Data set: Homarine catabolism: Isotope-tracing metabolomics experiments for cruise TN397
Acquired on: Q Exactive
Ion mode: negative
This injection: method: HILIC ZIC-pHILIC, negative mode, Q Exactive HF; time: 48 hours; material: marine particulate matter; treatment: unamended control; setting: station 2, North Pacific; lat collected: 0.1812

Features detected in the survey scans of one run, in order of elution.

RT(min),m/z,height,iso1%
11.31,152.970,5.4e4,-
11.33,130.050,4.6e4,-
11.33,215.010,4.2e4,-
11.34,280.104,3.7e5,11
11.34,99.044,3.9e4,-
11.36,214.081,8.9e4,-
11.38,132.019,4.1e4,-
11.39,61.036,1.1e5,-
11.39,185.041,6.5e4,-
11.39,226.882,3.9e4,-
11.41,107.024,2.7e5,-
11.41,127.050,2.0e5,-
11.41,114.019,1.4e5,-
11.41,63.999,8.1e4,-
11.41,241.012,7.1e4,-
11.41,150.030,6.7e4,-
11.41,98.035,6.3e4,-
11.41,94.004,6.1e4,-
11.41,191.093,6.0e4,-
11.41,171.138,6.0e4,-
11.41,151.062,5.9e4,-
11.41,93.000,5.1e4,-
11.41,146.054,5.1e4,-
11.41,148.062,5.0e4,-
11.41,151.051,4.9e4,-
11.41,116.034,4.7e4,-
11.41,115.014,4.1e4,-
11.41,108.044,3.9e4,-
11.41,167.043,3.9e4,-
11.41,188.094,3.8e4,-
11.42,122.035,3.4e5,-
11.42,111.055,2.8e5,-
11.42,287.125,1.8e5,-
11.42,113.035,1.4e5,-
11.42,128.034,1.4e5,-
11.42,174.078,6.3e4,-
11.42,61.043,5.0e4,-
11.42,94.040,4.8e4,-
11.44,163.062,3.9e5,-
11.44,115.039,3.4e5,-
11.44,123.055,3.4e5,-
11.44,150.066,3.3e5,-
11.44,124.051,2.7e5,-
11.44,162.067,2.2e5,-
11.44,172.062,1.6e5,-
11.44,108.056,1.4e5,-
11.44,133.040,1.3e5,-
11.44,119.024,1.2e5,-
11.44,165.077,1.0e5,-
11.44,184.062,9.4e4,-
11.44,119.060,9.3e4,-
11.44,216.089,8.8e4,-
11.44,174.067,7.8e4,-
11.44,156.056,7.3e4,-
11.44,201.078,7.0e4,-
11.44,179.056,6.7e4,-
11.44,200.094,6.7e4,-
11.44,142.040,6.3e4,-
11.44,100.003,6.1e4,-
11.44,137.046,6.1e4,-
11.44,178.062,5.8e4,-
11.44,269.115,5.5e4,-
11.44,319.027,4.8e4,-
11.44,99.008,4.4e4,-
11.44,176.082,3.9e4,-
11.46,243.099,3.0e5,16
11.46,118.050,1.3e5,-
11.46,129.055,8.9e4,-
11.46,219.051,5.7e4,-
11.46,168.015,4.3e4,-
11.47,173.045,3.3e5,-
11.49,149.071,4.1e4,-
11.50,116.006,8.5e4,-
11.50,185.083,7.6e4,-
11.52,138.032,1.0e5,-
11.53,181.027,4.4e4,-
11.55,99.969,4.1e4,-
11.56,122.035,3.5e5,-
11.56,162.078,8.0e4,-
11.56,294.070,7.2e4,-
11.56,138.019,7.1e4,-
11.56,225.089,6.5e4,-
11.56,193.073,5.2e4,-
11.56,117.020,3.8e4,-
11.58,292.073,2.2e5,-
11.58,135.970,5.3e4,-
11.58,152.995,4.8e4,-
11.59,256.096,2.8e5,-
11.59,226.048,1.0e5,-
11.59,107.037,6.0e4,-
11.59,158.072,4.6e4,-
11.61,197.022,3.1e5,-
11.61,242.080,1.9e5,-
11.61,237.002,6.6e4,-
11.62,78.958,1.2e5,-
11.64,104.034,4.0e5,-
11.64,61.027,1.0e5,-
11.64,87.019,8.6e4,-
11.64,156.943,8.5e4,-
11.65,130.956,7.2e4,-
